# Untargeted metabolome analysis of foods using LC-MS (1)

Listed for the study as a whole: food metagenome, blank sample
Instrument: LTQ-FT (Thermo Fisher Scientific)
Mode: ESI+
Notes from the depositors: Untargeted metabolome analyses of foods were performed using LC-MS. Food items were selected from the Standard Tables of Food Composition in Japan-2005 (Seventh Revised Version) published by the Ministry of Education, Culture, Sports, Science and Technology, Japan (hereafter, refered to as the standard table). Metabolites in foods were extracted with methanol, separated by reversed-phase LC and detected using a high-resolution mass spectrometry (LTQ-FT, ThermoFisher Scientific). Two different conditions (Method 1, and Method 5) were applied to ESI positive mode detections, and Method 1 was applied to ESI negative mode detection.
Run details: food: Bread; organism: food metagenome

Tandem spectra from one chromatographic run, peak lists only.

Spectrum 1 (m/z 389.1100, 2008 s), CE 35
       m/e        I %
   289.125        100
   271.145         35
   371.136         20

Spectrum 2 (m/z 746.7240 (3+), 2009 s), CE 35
       m/e        I %
   835.167        100
   570.451         24
   707.196         19
  1951.200         17
  1992.246         15
  1980.633         13
  1988.195         13
   732.737         12
  1864.581         10
  1986.615         10
   996.228          8
   942.320          8
   735.383          8
  1973.125          7
   730.282          6
  1977.441          5
  1870.441          5
   951.427          5
   552.474          4
  1989.981          4
   836.195          4
  1999.698          4

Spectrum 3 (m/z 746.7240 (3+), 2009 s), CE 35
       m/e        I %
   835.047        100
   835.682         78
   570.336         61
  1970.466         40
   707.339         25
   996.172         22
  1956.834         15
   942.381         15
   730.231         14
   735.279         12
   571.346         11
   666.078          6
   883.672          6
  1983.819          5
   725.933          5
   552.336          5
   736.266          5
   664.791          4
  1945.300          4
   734.502          4
   729.147          4
  1948.891          4

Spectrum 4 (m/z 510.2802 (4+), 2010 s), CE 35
       m/e        I %
   636.383        100
   630.334         19
   796.273         11
   598.632          9
  1935.343          4
   608.547          4
  1978.827          4
  1916.767          3
   626.990          3
  1991.568          3

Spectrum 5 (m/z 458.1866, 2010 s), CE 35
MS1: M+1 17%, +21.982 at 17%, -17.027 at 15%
       m/e        I %
   423.072        100
   448.686         14
   440.519         13
   445.894         13
   451.834         12
   446.696         10
   405.192         10
   441.203          9
   450.501          7
   439.239          5
   437.063          4
   388.280          4
   449.784          4
   442.144          4
   447.397          3
   401.087          3

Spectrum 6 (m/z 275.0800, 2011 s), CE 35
       m/e        I %
   174.975        100
   257.099         70
   229.035         33
   157.052          4

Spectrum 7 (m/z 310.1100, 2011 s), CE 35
       m/e        I %
   275.086        100
   292.915          5
   292.235          3

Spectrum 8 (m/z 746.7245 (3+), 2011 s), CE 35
       m/e        I %
   835.292        100
   570.338         26
   707.288         16
  1986.792         12
   996.381         11
  1983.079          9
   836.239          6
  1965.630          5
   730.211          5
   732.267          5
   951.080          5
   571.427          4
   942.232          4
  1977.200          4
  1888.457          3

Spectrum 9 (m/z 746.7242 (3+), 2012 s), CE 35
       m/e        I %
   835.260        100
   570.361         29
   707.410         14
   996.354         12
   836.147          9
  1979.380          8
  1924.723          8
  1988.676          8
   942.254          6
   729.721          5
   571.375          5
   735.277          4
  1972.448          4
  1921.596          3

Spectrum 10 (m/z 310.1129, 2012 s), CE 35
       m/e        I %
   275.059        100
   292.980          7
   292.338          3

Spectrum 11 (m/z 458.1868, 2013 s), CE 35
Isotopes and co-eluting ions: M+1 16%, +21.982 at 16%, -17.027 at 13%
       m/e        I %
   423.160        100
   441.224         24
   405.180         10
   449.351          9
   448.488          9
   450.319          5
   398.765          5
   440.469          4
   451.337          4
   417.248          4

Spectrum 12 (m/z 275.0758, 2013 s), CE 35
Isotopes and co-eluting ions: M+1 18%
       m/e        I %
   175.063        100
   257.077         66
   229.024         26
   156.961          4
   100.989          3

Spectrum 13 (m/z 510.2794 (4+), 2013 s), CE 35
       m/e        I %
   636.386        100
   630.377         13
   598.715         10
  1959.443         10
   501.710          7
   796.775          7
   796.015          4
   674.721          4
  1971.562          4
  1948.226          4
   477.693          3
   608.577          3
   578.947          3

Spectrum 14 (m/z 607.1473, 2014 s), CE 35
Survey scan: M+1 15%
       m/e        I %
   315.224        100
   588.511         91
   593.071         84
   589.655         59
   593.935         55
   597.763         45
   591.231         44
   487.203         40
   556.831         37
   598.633         29
   562.325         26
   596.639         22
   473.408         20
   486.298         19
   566.549         17
   570.220         15
   594.838         14
   585.499         13
   595.674         12
   574.491         12
   547.821         11
   546.480         11

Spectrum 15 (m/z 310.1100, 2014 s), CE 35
       m/e        I %
   275.062        100
   292.980          5
   292.274          3

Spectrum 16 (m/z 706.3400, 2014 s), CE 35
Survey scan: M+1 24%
       m/e        I %
   302.146        100
   405.032         56
   688.578         48
   377.171         40
   684.942         36
   568.430         36
   465.074         36
   536.257         33
   692.509         32
   625.082         31
   570.668         30
   691.687         27
   617.395         25
   666.111         23
   680.555         18
   693.668         18
   213.112         17
   663.461         17
   678.688         16
   242.052         16
   687.886         16
   591.617         15

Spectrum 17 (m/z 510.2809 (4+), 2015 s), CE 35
       m/e        I %
   636.311        100
  1970.510         57
   630.343         16
  1979.552         12
  1944.431         11
   796.253         11
  1984.600          8
   598.633          8
  1942.243          6
  1930.444          5
   563.638          4
  1940.573          4
  1997.336          4
   631.074          4
   626.803          4
   501.837          4
   599.777          4
   470.821          4
  1986.388          3

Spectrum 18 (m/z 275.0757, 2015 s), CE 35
       m/e        I %
   175.063        100
   257.088         69
   229.134         31
   156.979          4

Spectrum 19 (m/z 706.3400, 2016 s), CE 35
       m/e        I %
   302.212        100
   405.049         52
   465.425         32
   377.236         30
   688.085         28
   690.720         25
   570.691         21
   617.238         18
   694.867         17
   692.073         15
   661.131         13
   684.903         10
   643.502         10
   562.298         10
   695.972          9
   651.422          7
   568.707          7
   666.360          7
   289.003          7
   648.968          7
   634.287          6
   692.945          6

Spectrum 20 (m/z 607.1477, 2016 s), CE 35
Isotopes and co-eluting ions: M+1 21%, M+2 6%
       m/e        I %
   315.164        100
   585.855         32
   597.681         26
   589.294         25
   588.171         25
   596.669         24
   592.867         14
   527.425         14
   579.126         13
   577.291         13
   547.733         12
   586.848         12
   551.310         12
   591.030         11
   582.543         11
   584.089         11
   561.767         10
   589.970          9
   481.359          8
   568.315          7
   595.524          7
   569.181          6

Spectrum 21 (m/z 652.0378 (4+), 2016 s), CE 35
       m/e        I %
   821.527        100
   759.377         93
   616.409         35
   721.128         34
   612.536         15
   840.223         13
   611.886         13
  1979.227          9
   760.266          9
   739.723          7
   831.333          7
   633.637          6
  1980.594          6
   840.945          6
   634.502          6
  1982.162          5
   630.850          5
  1968.606          5
  1901.218          5
  1997.773          5
   639.006          4
  1985.856          4

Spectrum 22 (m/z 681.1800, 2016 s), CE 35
       m/e        I %
   636.526        100
   630.563         47
   669.158         39
   626.829         26
   627.707         24
   644.739         24
   659.179         23
   645.647         23
   666.602         19
   663.261         18
   670.220         16
   660.050         15
   640.905         15
   664.311         14
   662.253         13
   613.290         12
   570.009         12
   660.789         11
   667.320         11
   531.459         11
   619.365         11
   599.452         11

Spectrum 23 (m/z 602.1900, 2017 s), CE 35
       m/e        I %
   584.750        100
   589.222         94
   590.444         91
   569.912         75
   569.092         70
   587.905         68
   592.231         64
   577.455         63
   564.849         45
   565.567         40
   591.294         40
   580.333         37
   593.422         37
   572.499         37
   525.812         35
   555.142         31
   594.175         31
   561.051         30
   517.517         30
   573.524         29
   575.989         25
   493.330         23

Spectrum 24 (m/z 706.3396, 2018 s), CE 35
       m/e        I %
   302.197        100
   405.142         62
   465.325         27
   377.215         21
   688.466         20
   691.895         18
   568.340         18
   536.247         15
   687.785         12
   692.753         11
   360.291         10
   696.074         10
   663.655         10
   617.361          9
   696.857          9
   289.135          8
   684.671          8
   570.378          8
   690.749          7
   679.371          7
   659.674          6
   675.363          6

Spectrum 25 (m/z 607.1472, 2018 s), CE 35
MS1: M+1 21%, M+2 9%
       m/e        I %
   315.166        100
   588.551         63
   597.647         45
   594.149         31
   595.534         27
   589.562         21
   592.503         19
   582.912         17
   587.099         14
   593.409         14
   574.452         13
   596.799         13
   543.434         12
   586.391         12
   587.916         12
   567.787         12
   579.790         11
   562.913         11
   493.945         10
   473.007          9
   568.678          8
   584.398          8

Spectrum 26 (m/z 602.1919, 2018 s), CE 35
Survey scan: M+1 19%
       m/e        I %
   590.266        100
   583.415         70
   580.853         59
   592.409         56
   589.093         56
   577.481         55
   582.138         55
   564.736         50
   587.424         47
   569.287         46
   593.057         45
   585.704         37
   588.356         34
   554.557         33
   574.948         33
   502.232         25
   594.230         25
   584.156         25
   570.658         23
   573.752         23
   434.372         23
   562.671         22

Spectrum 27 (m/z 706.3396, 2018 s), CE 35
       m/e        I %
   302.145        100
   405.194         43
   465.291         37
   688.461         21
   377.161         21
   536.209         16
   303.205         14
   689.341         12
   694.787          9
   360.188          8
   570.874          8
   693.616          7
   406.320          7
   617.296          7
   378.210          6
   695.789          6
   466.299          6
   334.034          5
   212.992          5
   657.676          5
   696.679          5
   502.468          5

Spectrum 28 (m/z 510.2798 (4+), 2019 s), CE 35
       m/e        I %
   636.282        100
  1896.632         36
  1937.133         31
   630.344         19
  1965.100         16
  1860.341         15
   598.643         14
  1869.914         14
   637.228         12
  1997.594         12
   796.029         11
   563.702         10
   649.923          9
  1945.771          8
   499.568          6
   640.983          5
   468.852          5
   503.369          5
  1976.663          5
   456.494          5
   497.709          4
  1967.437          4

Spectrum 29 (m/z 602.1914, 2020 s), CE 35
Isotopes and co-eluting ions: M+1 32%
       m/e        I %
   587.970        100
   590.075         96
   589.045         80
   577.895         76
   591.153         76
   594.369         66
   593.061         64
   580.707         54
   583.717         54
   584.800         53
   592.141         48
   586.745         44
   574.020         37
   565.310         35
   547.385         31
   571.167         30
   564.404         29
   436.841         29
   548.493         27
   481.369         26
   579.113         23
   508.065         20

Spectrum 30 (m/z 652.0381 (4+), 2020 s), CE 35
       m/e        I %
   821.434        100
   759.279         54
   759.903         49
   721.215         45
   616.439         42
  1925.373         24
  1982.071         18
   822.206         15
  1956.743         14
  1982.893         14
  1980.027         13
  1992.296         12
   611.867         12
   612.499         10
   619.362          8
  1988.573          8
  1965.913          7
   840.526          7
   739.624          6
  1873.167          6
   815.690          6
   637.709          5

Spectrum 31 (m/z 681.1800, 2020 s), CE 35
       m/e        I %
   636.299        100
   630.631         97
   637.099         84
   670.507         83
   668.675         49
   640.601         46
   667.013         39
   658.622         36
   626.816         35
   645.050         34
   646.468         33
   653.983         32
   531.246         29
   667.663         27
   663.402         19
   519.691         18
   665.129         18
   642.145         18
   605.679         17
   621.688         17
   592.998         17
   316.043         16

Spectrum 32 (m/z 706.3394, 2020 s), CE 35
       m/e        I %
   302.188        100
   405.056         53
   465.286         32
   693.672         29
   689.364         22
   303.200         16
   377.216         16
   617.347         15
   695.433         15
   685.872         14
   688.369         14
   696.045         13
   692.465         12
   406.281         11
   466.367          9
   378.179          9
   697.682          9
   643.806          8
   537.374          8
   502.358          8
   691.328          8
   360.213          7

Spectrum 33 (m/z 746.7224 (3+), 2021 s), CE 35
       m/e        I %
   835.298        100
   570.394         26
   707.241         21
  1987.035         20
   996.311         12
  1981.035         11
  1979.324         11
  1992.795         11
  1909.490          8
   730.203          8
   942.743          5
   735.204          5
  1965.497          4
   571.528          4
   728.861          4
   666.174          3
   941.752          3

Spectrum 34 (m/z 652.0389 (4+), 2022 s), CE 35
       m/e        I %
   759.407        100
   821.326         71
   616.448         41
   721.224         40
   822.078         25
   612.061         20
   840.462         19
  1977.167         16
   815.471          9
   831.178          8
  1951.486          7
   760.193          6
  1946.859          6
   634.006          5
  1967.677          5
   619.092          4
   637.396          4
   622.730          4
  1996.146          4
   615.266          4
   630.961          4
   638.512          4

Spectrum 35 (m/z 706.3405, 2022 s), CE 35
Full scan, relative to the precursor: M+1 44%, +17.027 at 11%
       m/e        I %
   302.125        100
   405.193         53
   377.314         24
   465.340         23
   536.209         20
   688.429         19
   303.206         15
   692.877         12
   617.213         11
   690.107         10
   684.488          8
   466.407          8
   689.150          8
   695.625          8
   696.390          7
   571.215          7
   378.339          7
   360.269          6
   664.146          6
   213.100          6
   661.886          6
   451.368          6

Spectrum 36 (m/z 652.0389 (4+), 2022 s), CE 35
       m/e        I %
  1998.066        100
   821.433         92
   759.267         69
   721.121         39
   616.469         31
   759.868         29
   612.150         19
   840.605         15
  1995.552          6
   830.955          6
   815.661          5
   633.789          5
  1949.445          4
  1863.414          4
  1993.255          4
   639.580          3
  1996.173          3
   638.379          3
   631.171          3

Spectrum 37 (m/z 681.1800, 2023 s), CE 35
       m/e        I %
   636.502        100
   630.750         75
   669.855         68
   667.289         48
   627.244         39
   669.111         36
   663.953         34
   657.982         31
   672.265         27
   670.895         27
   620.946         26
   641.012         24
   637.169         24
   660.187         23
   645.339         23
   662.084         20
   646.550         20
   637.992         17
   664.997         15
   666.208         14
   569.488         14
   668.311         13

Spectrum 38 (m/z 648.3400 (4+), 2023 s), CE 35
       m/e        I %
   557.157        100
   921.514         55
   461.363         39
   519.467         36
   835.033         35
   608.340         27
   922.538         25
   835.684         25
  1946.876         25
  1986.324         25
   729.948         24
  1903.983         23
   730.563         22
  1974.114         19
   547.833         18
   634.515         18
   487.115         15
   604.326         14
  1941.688         13
  1851.185         13
  1995.709         13
   633.099         12

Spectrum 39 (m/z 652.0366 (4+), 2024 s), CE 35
       m/e        I %
   821.485        100
   759.523         84
   721.115         37
   612.236         35
   616.241         33
   822.248         27
   616.883         16
  1999.998         14
   840.473         14
  1872.987          9
  1937.459          8
  1997.913          8
   760.521          7
   763.120          5
   841.273          5
   702.050          5
   758.871          5
  1882.618          5
  1906.440          5
  1999.051          5
   639.199          5
   753.443          4

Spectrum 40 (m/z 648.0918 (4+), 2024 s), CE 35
       m/e        I %
   557.199        100
   461.478         71
   835.029         63
  1999.210         61
   519.473         61
   921.456         60
   730.289         45
   835.765         42
  1979.509         37
  1996.082         26
   922.550         24
   547.937         23
  1976.408         22
   608.048         21
  1987.458         21
  1999.812         17
   635.547         16
  1944.704         15
   566.643         14
   486.996         14
   637.323         12
   759.782         12

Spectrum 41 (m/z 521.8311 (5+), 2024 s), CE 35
       m/e        I %
  1959.407        100
   612.230         94
   616.494         90
  1998.431         69
   569.924         30
   759.440         29
  1985.761         28
  1996.142         24
   541.017         23
  1964.357         23
  1995.306         18
   721.427         17
   493.562         17
   578.067         16
   623.485         15
   490.020         14
   720.783         13
   679.486         11
   509.409         11
   512.782         10
  1989.535         10
   583.535          9

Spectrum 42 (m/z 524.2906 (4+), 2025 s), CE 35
       m/e        I %
  1981.078        100
   655.456         98
   505.059         43
  1865.622         36
  1999.476         35
  1991.926         33
  1934.021         30
   498.499         22
   465.526         21
   508.581         15
  1958.400         12
  1942.783         11
   491.860         11
   513.104         11
  1950.024         10
   504.152         10
   602.431         10
   649.607          9
   617.544          8
   573.952          8
   511.332          7
  1887.601          7

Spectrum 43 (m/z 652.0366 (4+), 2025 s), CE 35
       m/e        I %
   821.446        100
   759.633         84
   721.182         54
  1994.999         47
   616.341         46
   759.027         28
   611.988         25
  1964.843         22
   840.441         19
  1906.862         14
  1944.269         11
  1928.203         11
  1973.217          9
   830.995          8
  1927.476          6
  1982.816          5
  1910.627          5
   630.870          5
  1747.173          5
  1952.292          5
  1969.154          4
  1979.772          4

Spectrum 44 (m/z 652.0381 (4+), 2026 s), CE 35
       m/e        I %
   759.468        100
   821.578         94
   616.499         38
   721.496         31
   612.272         27
   840.568         19
   720.817         14
   760.308         13
  1967.028          8
   822.521          6
   831.622          6
  1807.578          4
   643.095          3
   815.708          3

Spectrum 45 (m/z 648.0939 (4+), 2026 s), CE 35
       m/e        I %
   557.123        100
   921.464         91
   835.033         68
   729.948         55
  1985.021         52
   461.324         50
   519.437         49
  1982.202         34
   759.531         30
   607.904         26
   547.722         25
  1896.052         24
   922.500         19
  1971.526         19
   835.639         16
  1978.864         16
   630.083         15
   462.041         15
   638.794         15
   486.960         15
   730.643         13
  1916.725         13

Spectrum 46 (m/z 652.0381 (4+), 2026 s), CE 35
       m/e        I %
   759.389        100
   821.427         89
   721.174         44
   616.287         35
   612.119         25
   840.424         15
  1997.081         12
   831.009          8
  1938.609          7
   815.443          7
  1977.175          6
   630.751          6
  1913.194          4
   638.988          4
   636.189          4
   643.179          4
   824.916          4
   622.966          4
  1993.723          4
   633.216          3
   640.022          3

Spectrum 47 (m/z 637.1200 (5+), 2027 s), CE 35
       m/e        I %
  1998.087        100
  1929.623         89
   731.694         87
   822.662         83
  1976.064         81
   821.898         75
   622.284         71
   612.533         62
   618.923         58
   623.688         58
   615.355         54
   741.880         51
   724.196         47
   589.472         47
   727.026         44
   625.626         43
  1919.684         41
   626.498         40
   616.635         39
   614.194         39
   816.630         37
   779.765         37

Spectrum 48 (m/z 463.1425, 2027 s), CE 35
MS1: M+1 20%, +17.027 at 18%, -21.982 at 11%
       m/e        I %
   363.254        100
   445.202         41
   345.187         32
   289.174         23
   446.297         12
   364.360          5
   430.669          5
   453.812          5
   419.043          3
   271.105          3

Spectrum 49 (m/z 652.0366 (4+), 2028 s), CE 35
       m/e        I %
   821.593        100
   759.481         84
   616.464         44
   721.065         36
   840.489         21
   612.224         18
  1985.450         14
   760.278         13
   822.504         10
  1989.578         10
  1988.249          8
   721.906          7
   841.220          6
  1953.995          6
  1950.545          5
   679.055          5
  1891.812          5
  1901.877          4
   815.515          4
  1942.868          4
  1986.470          4
  1970.017          4

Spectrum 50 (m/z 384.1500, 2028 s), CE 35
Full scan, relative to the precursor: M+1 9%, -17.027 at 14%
       m/e        I %
   349.063        100
   366.427         34
   367.141         20
   362.404          8
   365.277          7
   373.046          5
   375.328          4

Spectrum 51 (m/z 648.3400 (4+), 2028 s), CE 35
       m/e        I %
   557.155        100
   921.557         88
   835.127         84
   519.490         58
   461.298         42
   729.970         31
   922.551         26
   487.050         26
   547.796         23
  1991.486         21
   629.567         20
  1941.933         19
   636.930         18
  1886.787         17
   749.755         16
   635.879         15
  1987.135         14
   760.007         14
   589.683         13
  1980.276         11
   612.073         11
   607.856         11

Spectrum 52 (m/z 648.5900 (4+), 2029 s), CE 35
       m/e        I %
   557.131        100
   921.526         61
   835.686         45
   461.494         44
  1985.811         40
   834.915         38
  1973.082         32
   487.308         31
   519.427         23
  1891.945         22
   922.571         21
   729.967         21
   547.731         20
   637.551         20
   760.098         16
  1938.094         15
   566.381         12
   626.694         11
  1970.183         11
   730.773          9
  1950.087          9
   749.521          9

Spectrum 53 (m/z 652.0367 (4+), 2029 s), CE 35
       m/e        I %
   821.494        100
   759.319         90
   721.174         57
   760.058         43
   822.320         33
   616.799         31
   612.301         29
   840.518         18
  1952.085         17
   616.159         17
   831.303          8
   815.534          6
   841.352          5
   641.495          5
   640.298          4
   729.989          3
   446.306          3
   619.567          3
   639.370          3

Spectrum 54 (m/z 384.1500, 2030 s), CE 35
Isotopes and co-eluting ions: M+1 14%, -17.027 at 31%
       m/e        I %
   349.047        100
   366.417         42
   367.137         23
   365.276         12
   375.108          9
   375.978          9
   373.685          7
   318.320          6
   368.687          5
   340.340          5

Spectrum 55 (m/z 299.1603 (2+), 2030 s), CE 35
       m/e        I %
   276.382        100
   290.571         89
   432.287         74
   166.007         25
   450.321         22
   291.235         21
   433.276         21
   277.246         18
   120.040         13
   287.248         11
   451.465          7
   267.607          4
   304.247          4

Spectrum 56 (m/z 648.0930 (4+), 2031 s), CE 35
       m/e        I %
   557.201        100
   921.559         56
   834.996         43
   461.320         43
   519.550         42
   730.238         35
   835.609         33
   922.614         23
   487.060         14
   547.735         12
  1980.764         12
   461.924         10
   627.804          9
  1917.997          8
   636.457          7
   634.694          7
   631.084          6
   601.833          6
   640.053          6
   635.369          6
   630.236          6
  1950.745          5

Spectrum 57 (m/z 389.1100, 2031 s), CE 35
       m/e        I %
   289.120        100
   371.059         29
   271.159         13
   290.221          5

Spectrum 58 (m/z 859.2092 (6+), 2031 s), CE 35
       m/e        I %
  1996.507        100
   849.613         81
   843.643         67
   846.653         65
   847.674         54
  1912.882         53
  1934.451         52
   842.237         51
  1309.974         48
   838.069         44
  1873.285         41
   850.838         39
  1952.921         38
   848.612         37
   974.170         37
   839.549         37
   820.157         36
  1228.867         30
   970.485         29
  1012.005         28
  1310.779         27
   844.813         27

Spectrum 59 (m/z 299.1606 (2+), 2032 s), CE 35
       m/e        I %
   276.393        100
   432.282         70
   290.644         67
   166.051         28
   450.354         23
   433.248         18
   277.226         15
   291.318         12
   120.043         10
   287.147          6
   267.720          4
   460.532          4
   451.393          4
   304.198          3

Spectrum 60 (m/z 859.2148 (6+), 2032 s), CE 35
       m/e        I %
   845.080        100
  1999.891         84
   848.287         60
   846.256         47
   849.255         44
   842.451         39
   837.587         39
  1015.882         39
   833.378         36
   967.139         31
  1309.845         31
   841.365         30
   974.966         30
  1004.628         29
  1002.246         28
   974.005         25
  1007.983         24
  1255.502         24
   996.754         24
  1120.037         23
  1227.931         22
   959.757         22

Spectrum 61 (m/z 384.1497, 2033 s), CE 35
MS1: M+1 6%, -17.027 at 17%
       m/e        I %
   349.151        100
   366.412         54
   377.699         24
   365.757         20
   374.726         10
   367.310         10
   361.669          8
   356.757          5
   292.765          4
   339.313          4
   261.051          4
   316.802          3

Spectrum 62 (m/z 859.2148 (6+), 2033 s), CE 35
       m/e        I %
   849.260        100
   844.648         86
   974.129         84
   846.433         68
   842.609         63
   848.146         60
   837.817         58
   843.527         51
   839.069         50
  1228.098         49
   970.341         43
   982.059         41
  1972.295         41
  1310.423         39
   845.492         37
  1222.156         36
   840.249         34
   835.974         34
   841.612         34
   974.908         33
   997.659         32
   976.302         30

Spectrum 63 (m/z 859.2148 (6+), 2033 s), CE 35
       m/e        I %
  1978.701        100
  1970.156         59
   849.071         54
   842.990         52
   846.391         44
   837.783         39
   844.729         38
  1015.824         37
   842.037         35
   839.237         34
   849.896         33
   974.046         33
  1993.583         28
  1990.589         28
  1991.964         26
  1228.137         26
   840.713         26
   975.000         24
   847.657         23
  1309.978         20
  1019.733         20
  1260.966         20
